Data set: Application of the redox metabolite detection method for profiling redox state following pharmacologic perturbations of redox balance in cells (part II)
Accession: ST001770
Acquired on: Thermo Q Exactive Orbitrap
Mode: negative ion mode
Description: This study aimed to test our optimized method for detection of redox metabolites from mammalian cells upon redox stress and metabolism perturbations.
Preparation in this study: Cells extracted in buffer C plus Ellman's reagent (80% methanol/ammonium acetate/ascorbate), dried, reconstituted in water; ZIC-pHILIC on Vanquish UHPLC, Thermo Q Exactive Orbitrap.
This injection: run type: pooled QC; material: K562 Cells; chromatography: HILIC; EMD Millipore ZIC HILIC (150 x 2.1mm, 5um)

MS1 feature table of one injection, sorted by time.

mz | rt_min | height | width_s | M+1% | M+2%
111.045 | 15.08 | 2.6e4 | 142 | - | -
122.968 | 15.12 | 1.9e5 | 131 | - | -
153.092 | 15.16 | 2.6e4 | 158 | - | -
252.944 | 15.27 | 2.6e4 | 7 | - | -
204.914 | 15.34 | 3.8e4 | 107 | - | -
356.868 | 15.38 | 4.3e4 | 111 | - | -
116.935 | 15.38 | 2.7e4 | 20 | - | -
249.150 | 15.41 | 4.9e4 | 50 | - | -
155.072 | 15.41 | 2.9e4 | 140 | - | -
248.973 | 15.45 | 3.7e4 | 9 | - | -
134.047 | 15.52 | 2.7e4 | 72 | - | -
410.961 | 15.56 | 1.1e5 | 21 | - | -
194.082 | 15.56 | 2.7e4 | 136 | - | -
211.134 | 15.70 | 3.0e4 | 81 | - | -
93.019 | 15.70 | 2.8e4 | 83 | - | -
288.887 | 15.70 | 2.8e4 | 19 | - | -
114.936 | 15.74 | 4.4e4 | 138 | - | -
201.114 | 15.78 | 3.3e4 | 79 | - | -
109.041 | 15.78 | 3.1e4 | 110 | - | -
328.926 | 15.81 | 9.7e4 | 302 | - | -
444.948 | 15.85 | 3.0e4 | 20 | - | -
256.908 | 16.03 | 3.2e4 | 30 | - | -
234.926 | 16.07 | 5.7e4 | 217 | - | -
120.972 | 16.11 | 2.2e5 | 164 | - | -
378.850 | 16.11 | 3.4e4 | 17 | - | -
216.935 | 16.11 | 3.0e4 | 171 | - | -
199.098 | 16.18 | 2.8e4 | 77 | - | -
159.103 | 16.18 | 2.8e4 | 59 | - | -
250.948 | 16.22 | 2.2e5 | 241 | - | -
314.886 | 16.25 | 5.6e4 | 83 | - | -
134.047 | 16.29 | 2.8e4 | 72 | - | -
352.896 | 16.32 | 4.8e4 | 70 | - | -
93.001 | 16.40 | 3.2e4 | 42 | - | -
112.052 | 16.40 | 3.0e4 | 57 | - | -
131.035 | 16.43 | 3.5e4 | 26 | - | -
93.018 | 16.43 | 2.7e4 | 18 | - | -
254.919 | 16.45 | 1.6e5 | 253 | - | -
294.912 | 16.47 | 4.5e4 | 105 | - | -
328.888 | 16.51 | 3.0e4 | 9 | - | -
234.933 | 16.51 | 2.9e4 | 9 | - | -
127.040 | 16.54 | 2.7e4 | 26 | - | -
89.024 | 16.65 | 1.6e5 | 90 | - | -
113.061 | 16.65 | 3.8e4 | 359 | - | -
93.019 | 16.69 | 3.5e4 | 13 | - | -
280.906 | 16.69 | 2.7e4 | 19 | - | -
122.968 | 16.73 | 1.6e5 | 90 | - | -
107.050 | 16.76 | 2.7e4 | 186 | - | -
154.960 | 16.80 | 1.5e5 | 182 | - | -
156.949 | 16.80 | 1.0e5 | 247 | - | -
196.942 | 16.80 | 4.2e4 | 245 | - | -
178.931 | 16.80 | 4.1e4 | 226 | - | -
296.901 | 16.84 | 3.3e4 | 28 | - | -
213.143 | 16.95 | 2.9e4 | 57 | - | -
232.937 | 17.02 | 2.7e4 | 32 | - | -
223.134 | 17.02 | 2.6e4 | 35 | - | -
196.985 | 17.24 | 3.6e4 | 355 | - | -
314.911 | 17.27 | 2.6e4 | 11 | - | -
154.972 | 17.35 | 1.5e5 | 184 | - | -
274.919 | 17.38 | 5.0e4 | 34 | - | -
251.947 | 17.38 | 2.8e4 | 27 | - | -
292.917 | 17.42 | 4.2e4 | 104 | - | -
232.950 | 17.46 | 5.2e4 | 103 | - | -
152.984 | 17.49 | 3.6e4 | 193 | - | -
154.088 | 17.49 | 2.6e4 | 186 | - | -
166.041 | 17.49 | 2.6e4 | 48 | - | -
168.961 | 17.53 | 8.8e4 | 263 | - | -
254.932 | 17.57 | 6.7e4 | 147 | - | -
118.009 | 17.64 | 4.7e4 | 180 | - | -
93.001 | 17.64 | 2.7e4 | 64 | - | -
80.965 | 17.71 | 1.6e5 | 48 | - | -
208.954 | 17.71 | 4.1e4 | 217 | - | -
194.965 | 17.75 | 7.8e4 | 147 | - | -
268.933 | 17.75 | 2.9e4 | 9 | - | -
96.978 | 17.75 | 2.8e4 | 68 | - | -
192.976 | 17.78 | 3.4e4 | 186 | - | -
276.901 | 17.82 | 5.8e4 | 233 | - | -
394.966 | 17.89 | 4.2e4 | 28 | - | -
176.942 | 17.93 | 1.1e5 | 272 | - | -
110.025 | 17.93 | 5.4e4 | 226 | - | -
122.968 | 17.97 | 1.9e5 | 20 | - | -
194.953 | 17.97 | 1.7e5 | 263 | - | -
218.924 | 17.97 | 3.5e4 | 182 | - | -
154.960 | 18.00 | 1.5e5 | 85 | - | -
354.879 | 18.00 | 3.4e4 | 9 | - | -
342.874 | 18.04 | 2.8e4 | 11 | - | -
294.924 | 18.11 | 3.4e4 | 122 | - | -
280.874 | 18.11 | 2.6e4 | 34 | - | -
274.926 | 18.15 | 3.4e4 | 28 | - | -
216.928 | 18.15 | 3.0e4 | 13 | - | -
224.083 | 18.22 | 3.9e4 | 12 | - | -
212.976 | 18.22 | 3.5e4 | 99 | - | -
160.910 | 18.37 | 8.8e4 | 28 | - | -
157.909 | 18.37 | 5.1e4 | 33 | - | -
107.036 | 18.37 | 2.8e4 | 28 | - | -
282.906 | 18.37 | 2.7e4 | 24 | - | -
158.909 | 18.41 | 8.4e4 | 33 | - | -
236.934 | 18.41 | 2.8e4 | 15 | - | -
156.909 | 18.44 | 2.2e5 | 35 | - | -
122.968 | 18.44 | 2.2e5 | 26 | - | -
96.009 | 18.44 | 2.7e4 | 11 | - | -
228.205 | 18.48 | 2.8e4 | 20 | - | -
234.957 | 18.51 | 6.6e4 | 78 | - | -
212.075 | 18.51 | 2.7e4 | 28 | - | -
340.898 | 18.55 | 3.3e4 | 27 | - | -
300.905 | 18.59 | 3.3e4 | 84 | - | -
316.894 | 18.62 | 4.0e4 | 25 | - | -
125.024 | 18.62 | 2.7e4 | 26 | - | -
112.986 | 18.70 | 3.8e4 | 339 | - | -
234.945 | 18.73 | 9.0e4 | 102 | - | -
300.929 | 18.73 | 3.6e4 | 34 | - | -
216.935 | 18.73 | 3.3e4 | 53 | - | -
260.937 | 18.73 | 3.3e4 | 20 | - | -
366.888 | 18.73 | 3.2e4 | 21 | - | -
246.930 | 18.77 | 7.0e4 | 23 | - | -
300.917 | 18.77 | 6.3e4 | 31 | - | -
382.866 | 18.77 | 3.4e4 | 17 | - | -
366.902 | 18.77 | 3.3e4 | 21 | - | -
244.906 | 18.77 | 2.8e4 | 14 | - | -
107.934 | 18.77 | 2.6e4 | 9 | - | -
262.908 | 18.79 | 8.0e4 | 34 | - | -
406.882 | 18.79 | 3.3e4 | 11 | - | -
200.958 | 18.81 | 2.2e5 | 107 | - | -
224.916 | 18.81 | 1.1e5 | 47 | - | -
328.880 | 18.81 | 9.5e4 | 17 | - | -
264.908 | 18.81 | 8.0e4 | 19 | - | -
434.844 | 18.81 | 7.8e4 | 13 | - | -
280.943 | 18.81 | 3.6e4 | 10 | - | -
130.051 | 18.81 | 3.0e4 | 74 | - | -
286.922 | 18.81 | 2.9e4 | 8 | - | -
288.887 | 18.81 | 2.7e4 | 28 | - | -
134.047 | 18.81 | 2.7e4 | 20 | - | -
394.852 | 18.83 | 6.4e4 | 15 | - | -
370.873 | 18.84 | 9.6e4 | 9 | 17 | -
291.895 | 18.84 | 8.7e4 | 12 | - | -
564.792 | 18.84 | 4.6e4 | 11 | - | -
418.867 | 18.84 | 4.5e4 | 12 | - | -
356.885 | 18.84 | 4.2e4 | 21 | - | -
304.901 | 18.84 | 4.0e4 | 17 | - | -
500.815 | 18.84 | 3.7e4 | 15 | - | -
330.881 | 18.84 | 3.4e4 | 11 | - | -
368.872 | 18.84 | 2.7e4 | 12 | - | -
544.829 | 18.84 | 2.7e4 | 12 | - | -
350.893 | 18.84 | 2.6e4 | 7 | - | -
253.145 | 18.84 | 2.6e4 | 16 | - | -
478.858 | 18.86 | 1.6e5 | 16 | - | -
346.915 | 18.86 | 5.8e4 | 12 | - | -
438.866 | 18.88 | 1.5e5 | 19 | - | -
364.874 | 18.88 | 7.9e4 | 13 | - | -
311.891 | 18.88 | 6.7e4 | 12 | - | -
336.889 | 18.88 | 5.5e4 | 4 | - | -
670.757 | 18.88 | 4.7e4 | 9 | - | -
470.838 | 18.88 | 4.3e4 | 8 | - | -
352.863 | 18.88 | 3.6e4 | 9 | - | -
107.050 | 18.88 | 3.5e4 | 9 | - | -
389.871 | 18.88 | 3.2e4 | 4 | - | -
96.978 | 18.88 | 3.0e4 | 42 | - | -
166.041 | 18.88 | 2.9e4 | 63 | - | -
403.875 | 18.88 | 2.8e4 | 9 | - | -
363.889 | 18.88 | 2.7e4 | 8 | - | -
515.831 | 18.88 | 2.6e4 | 13 | - | -
396.862 | 18.90 | 6.4e4 | 11 | - | -
650.797 | 18.90 | 2.8e4 | 11 | - | -
575.807 | 18.90 | 2.7e4 | 10 | - | -
323.883 | 18.90 | 2.7e4 | 15 | - | -
386.881 | 18.92 | 1.5e5 | 13 | - | -
419.867 | 18.92 | 9.7e4 | 14 | - | -
555.809 | 18.92 | 9.1e4 | 4 | 45 | -
409.867 | 18.92 | 8.7e4 | 6 | - | -
344.878 | 18.92 | 7.7e4 | 14 | - | -
397.860 | 18.92 | 7.0e4 | 17 | - | -
417.856 | 18.92 | 6.3e4 | 11 | - | -
682.772 | 18.92 | 5.0e4 | 30 | - | -
185.118 | 18.92 | 4.6e4 | 366 | - | -
303.903 | 18.92 | 4.5e4 | 11 | - | -
737.762 | 18.92 | 3.9e4 | 9 | - | -
172.143 | 18.92 | 3.6e4 | 15 | - | -
591.804 | 18.92 | 3.3e4 | 10 | - | -
234.158 | 18.92 | 3.3e4 | 7 | - | -
456.857 | 18.92 | 3.0e4 | 5 | - | -
143.035 | 18.92 | 2.8e4 | 11 | - | -
212.075 | 18.92 | 2.8e4 | 11 | - | -
100.040 | 18.92 | 2.7e4 | 15 | - | -
431.031 | 18.92 | 2.6e4 | 11 | - | -
644.787 | 18.94 | 7.1e4 | 18 | - | -
518.851 | 18.94 | 5.2e4 | 13 | - | -
662.773 | 18.94 | 4.2e4 | 9 | - | -
399.871 | 18.94 | 3.0e4 | 11 | - | -
401.872 | 18.95 | 1.6e5 | 30 | - | -
439.863 | 18.95 | 1.4e5 | 13 | - | -
578.814 | 18.95 | 1.3e5 | 9 | - | -
333.899 | 18.95 | 1.1e5 | 9 | - | -
412.887 | 18.95 | 1.0e5 | 13 | - | -
348.388 | 18.95 | 9.6e4 | 24 | - | -
652.792 | 18.95 | 9.2e4 | 27 | - | -
558.818 | 18.95 | 9.0e4 | 12 | - | -
368.384 | 18.95 | 8.5e4 | 30 | - | -
376.866 | 18.95 | 7.5e4 | 14 | - | -
484.851 | 18.95 | 6.8e4 | 26 | - | -
450.842 | 18.95 | 6.5e4 | 14 | - | -
717.767 | 18.95 | 5.6e4 | 9 | - | -
661.775 | 18.95 | 5.5e4 | 14 | - | -
545.827 | 18.95 | 5.4e4 | 5 | - | -
584.823 | 18.95 | 4.9e4 | 12 | - | -
462.849 | 18.95 | 4.5e4 | 9 | - | -
135.045 | 18.95 | 4.5e4 | 370 | - | -
609.791 | 18.95 | 4.4e4 | 29 | - | -
641.778 | 18.95 | 4.2e4 | 33 | - | -
458.827 | 18.95 | 4.1e4 | 13 | - | -
442.865 | 18.95 | 3.9e4 | 27 | - | -
629.787 | 18.95 | 3.9e4 | 15 | - | -
452.853 | 18.95 | 3.4e4 | 10 | - | -
601.801 | 18.95 | 3.2e4 | 7 | - | -
165.997 | 18.95 | 3.1e4 | 33 | - | -
568.814 | 18.95 | 3.1e4 | 13 | - | -
249.171 | 18.95 | 3.0e4 | 7 | - | -
771.748 | 18.99 | 2.2e5 | 24 | - | -
970.687 | 18.99 | 9.7e4 | 26 | - | -
538.820 | 18.99 | 8.8e4 | 10 | - | -
220.147 | 18.99 | 6.7e4 | 11 | - | -
492.845 | 18.99 | 5.2e4 | 11 | - | -
166.023 | 18.99 | 4.4e4 | 9 | - | -
772.250 | 18.99 | 4.4e4 | 9 | - | -
614.804 | 18.99 | 3.3e4 | 30 | - | -
684.111 | 18.99 | 3.3e4 | 9 | - | -
621.798 | 18.99 | 3.0e4 | 11 | - | -
154.088 | 18.99 | 2.7e4 | 9 | - | -
154.015 | 18.99 | 2.7e4 | 9 | - | -
89.024 | 19.02 | 2.0e5 | 173 | - | -
526.828 | 19.02 | 1.1e5 | 9 | - | -
683.444 | 19.02 | 1.0e5 | 17 | - | -
314.900 | 19.02 | 7.6e4 | 11 | - | -
825.733 | 19.02 | 7.3e4 | 28 | - | -
944.027 | 19.02 | 6.4e4 | 11 | - | -
739.262 | 19.02 | 5.4e4 | 11 | - | -
127.077 | 19.02 | 5.1e4 | 9 | - | -
588.793 | 19.02 | 4.8e4 | 7 | - | -
449.844 | 19.02 | 4.3e4 | 14 | - | -
124.002 | 19.02 | 3.8e4 | 11 | - | -
160.965 | 19.02 | 3.8e4 | 9 | - | -
277.925 | 19.02 | 3.7e4 | 7 | - | -
523.820 | 19.02 | 3.7e4 | 13 | - | -
221.118 | 19.02 | 3.5e4 | 9 | - | -
236.125 | 19.02 | 3.2e4 | 26 | - | -
560.818 | 19.02 | 3.1e4 | 9 | - | -
295.405 | 19.02 | 3.1e4 | 11 | - | -
235.134 | 19.02 | 3.1e4 | 26 | - | -
253.217 | 19.02 | 3.1e4 | 7 | - | -
492.872 | 19.02 | 2.9e4 | 7 | - | -
613.802 | 19.04 | 8.9e4 | 26 | - | -
697.109 | 19.04 | 2.6e4 | 9 | - | -
96.988 | 19.06 | 2.2e5 | 24 | - | -
229.935 | 19.06 | 1.5e5 | 16 | - | -
230.936 | 19.06 | 1.1e5 | 12 | - | -
873.383 | 19.06 | 9.6e4 | 15 | - | -
294.135 | 19.06 | 9.3e4 | 9 | - | -
983.677 | 19.06 | 9.3e4 | 24 | - | -
666.283 | 19.06 | 8.0e4 | 15 | - | -
878.215 | 19.06 | 6.3e4 | 15 | - | -
686.281 | 19.06 | 6.1e4 | 20 | 54 | -
246.943 | 19.06 | 6.0e4 | 22 | - | -
719.266 | 19.06 | 5.4e4 | 22 | 106 | -
224.166 | 19.06 | 4.8e4 | 7 | - | -
873.712 | 19.06 | 4.6e4 | 11 | - | -
416.900 | 19.06 | 3.8e4 | 13 | - | -
229.145 | 19.06 | 3.4e4 | 14 | - | -
248.973 | 19.06 | 2.8e4 | 7 | - | -
673.798 | 19.06 | 2.8e4 | 4 | - | -
223.077 | 19.06 | 2.7e4 | 9 | - | -
897.709 | 19.10 | 1.9e5 | 22 | - | -
145.984 | 19.10 | 1.8e5 | 17 | - | -
877.713 | 19.10 | 1.8e5 | 17 | - | -
115.040 | 19.10 | 1.1e5 | 293 | - | -
950.692 | 19.10 | 1.1e5 | 20 | - | -
204.971 | 19.10 | 1.0e5 | 17 | - | -
613.301 | 19.10 | 8.7e4 | 23 | - | -
789.409 | 19.10 | 7.9e4 | 20 | - | -
348.888 | 19.10 | 7.7e4 | 18 | - | -
633.297 | 19.10 | 7.6e4 | 21 | - | -
560.317 | 19.10 | 7.5e4 | 12 | - | -
864.724 | 19.10 | 7.4e4 | 22 | - | -
270.942 | 19.10 | 7.2e4 | 12 | - | -
684.781 | 19.10 | 6.5e4 | 29 | - | -
580.313 | 19.10 | 5.7e4 | 14 | - | -
310.935 | 19.10 | 5.6e4 | 12 | - | -
792.246 | 19.10 | 4.8e4 | 20 | - | -
630.786 | 19.10 | 4.4e4 | 11 | - | -
199.134 | 19.10 | 3.2e4 | 9 | - | -
653.796 | 19.10 | 2.8e4 | 9 | - | -
237.932 | 19.10 | 2.8e4 | 7 | - | -
282.253 | 19.10 | 2.8e4 | 7 | - | -
418.866 | 19.10 | 2.8e4 | 7 | - | -
695.432 | 19.10 | 2.7e4 | 4 | - | -
376.907 | 19.12 | 3.5e4 | 12 | - | -
844.728 | 19.13 | 1.8e5 | 24 | - | -
401.370 | 19.13 | 1.1e5 | 27 | - | -
838.061 | 19.13 | 9.7e4 | 20 | - | -
895.373 | 19.13 | 7.6e4 | 20 | - | -
402.873 | 19.13 | 7.1e4 | 23 | - | -
754.088 | 19.13 | 6.9e4 | 20 | - | -
336.901 | 19.13 | 6.1e4 | 24 | - | -
472.849 | 19.13 | 5.7e4 | 5 | - | -
591.804 | 19.13 | 4.2e4 | 8 | - | -
547.828 | 19.13 | 3.3e4 | 13 | - | -
238.109 | 19.13 | 2.8e4 | 4 | - | -
288.887 | 19.13 | 2.8e4 | 7 | - | -
683.777 | 19.15 | 2.9e4 | 22 | - | -
134.986 | 19.17 | 1.7e5 | 153 | - | -
272.922 | 19.17 | 1.2e5 | 18 | - | -
966.017 | 19.17 | 9.9e4 | 11 | - | -
101.989 | 19.17 | 9.8e4 | 26 | - | -
335.900 | 19.17 | 9.1e4 | 29 | - | -
453.850 | 19.17 | 7.7e4 | 26 | - | -
102.990 | 19.17 | 6.6e4 | 22 | - | -
696.774 | 19.17 | 6.2e4 | 22 | 62 | -
845.230 | 19.17 | 6.0e4 | 11 | - | -
770.750 | 19.17 | 5.8e4 | 11 | - | -
580.814 | 19.17 | 5.7e4 | 9 | - | -
758.758 | 19.17 | 5.5e4 | 22 | - | -
160.965 | 19.17 | 4.7e4 | 9 | - | -
523.820 | 19.17 | 4.7e4 | 7 | - | -
651.794 | 19.17 | 3.9e4 | 21 | - | -
696.109 | 19.17 | 3.8e4 | 13 | - | -
292.909 | 19.17 | 3.6e4 | 20 | - | -
124.040 | 19.17 | 3.4e4 | 11 | - | -
462.849 | 19.17 | 3.3e4 | 4 | - | -
223.134 | 19.17 | 3.3e4 | 13 | - | -
277.145 | 19.17 | 3.1e4 | 7 | - | -
295.405 | 19.17 | 3.0e4 | 12 | - | -
495.835 | 19.17 | 3.0e4 | 21 | - | -
860.053 | 19.21 | 7.9e4 | 17 | - | -
664.783 | 19.21 | 7.4e4 | 30 | - | -
368.885 | 19.21 | 6.0e4 | 6 | - | -
802.741 | 19.21 | 5.5e4 | 9 | - | -
633.798 | 19.21 | 3.4e4 | 22 | - | -
149.097 | 19.21 | 3.2e4 | 20 | - | -
661.450 | 19.21 | 3.0e4 | 4 | - | -
234.158 | 19.21 | 2.9e4 | 9 | - | -
298.047 | 19.21 | 2.7e4 | 9 | - | -
482.871 | 19.21 | 2.7e4 | 13 | - | -
688.100 | 19.21 | 2.6e4 | 9 | - | -
908.708 | 19.24 | 1.2e5 | 26 | - | -
503.823 | 19.24 | 5.3e4 | 9 | - | -
654.787 | 19.24 | 4.5e4 | 26 | - | -
556.807 | 19.24 | 4.4e4 | 21 | - | -
876.714 | 19.24 | 3.9e4 | 9 | - | -
228.205 | 19.24 | 3.7e4 | 7 | - | -
399.871 | 19.24 | 3.1e4 | 16 | - | -
611.802 | 19.26 | 5.5e4 | 14 | - | -
458.827 | 19.26 | 3.0e4 | 24 | - | -
505.835 | 19.28 | 1.0e5 | 16 | - | -
417.856 | 19.28 | 4.9e4 | 22 | - | -
449.843 | 19.28 | 4.5e4 | 11 | - | -
356.885 | 19.28 | 4.3e4 | 16 | - | -
648.120 | 19.28 | 3.6e4 | 7 | - | -
568.814 | 19.28 | 3.6e4 | 16 | - | -
366.886 | 19.28 | 3.3e4 | 18 | - | -
83.014 | 19.28 | 3.1e4 | 9 | - | -
821.722 | 19.28 | 2.8e4 | 9 | - | -
538.820 | 19.30 | 5.9e4 | 20 | - | -
419.867 | 19.31 | 9.0e4 | 17 | - | -
598.810 | 19.31 | 6.3e4 | 11 | - | -
717.767 | 19.31 | 5.7e4 | 11 | - | -
336.889 | 19.31 | 5.2e4 | 7 | - | -
450.842 | 19.31 | 5.1e4 | 15 | - | -
389.871 | 19.31 | 5.1e4 | 6 | - | -
576.803 | 19.31 | 5.0e4 | 10 | - | -
694.763 | 19.31 | 4.8e4 | 29 | - | -
462.849 | 19.31 | 3.8e4 | 11 | - | -
800.729 | 19.31 | 3.8e4 | 9 | - | -
608.791 | 19.31 | 3.6e4 | 15 | - | -
548.816 | 19.31 | 2.9e4 | 13 | - | -
673.770 | 19.31 | 2.9e4 | 11 | - | -
116.940 | 19.31 | 2.8e4 | 28 | - | -
376.866 | 19.33 | 6.2e4 | 17 | - | -
311.892 | 19.35 | 5.4e4 | 19 | - | -
456.857 | 19.35 | 4.3e4 | 7 | - | -
631.798 | 19.35 | 3.9e4 | 33 | - | -
323.883 | 19.35 | 3.9e4 | 17 | - | -
199.134 | 19.35 | 3.3e4 | 20 | - | -
178.975 | 19.35 | 2.9e4 | 9 | - | -
352.863 | 19.35 | 2.7e4 | 11 | - | -
344.878 | 19.37 | 8.9e4 | 15 | - | -
332.901 | 19.39 | 7.2e4 | 39 | - | -
240.950 | 19.39 | 6.3e4 | 25 | - | -
518.851 | 19.39 | 5.3e4 | 16 | - | -
500.815 | 19.39 | 5.3e4 | 13 | - | -
418.867 | 19.39 | 4.0e4 | 14 | - | -
409.867 | 19.39 | 3.7e4 | 18 | - | -
234.158 | 19.39 | 3.3e4 | 7 | - | -
330.881 | 19.39 | 3.2e4 | 20 | - | -
670.757 | 19.39 | 3.2e4 | 17 | 55 | -
650.797 | 19.39 | 3.0e4 | 8 | - | -
544.829 | 19.39 | 2.8e4 | 15 | - | -
396.875 | 19.39 | 2.7e4 | 12 | - | -
412.887 | 19.41 | 8.7e4 | 16 | - | -
606.780 | 19.41 | 2.6e4 | 15 | - | -
397.860 | 19.42 | 7.3e4 | 16 | - | -
436.844 | 19.42 | 6.0e4 | 15 | - | -
370.873 | 19.42 | 5.9e4 | 17 | 41 | -
303.903 | 19.42 | 4.8e4 | 11 | - | -
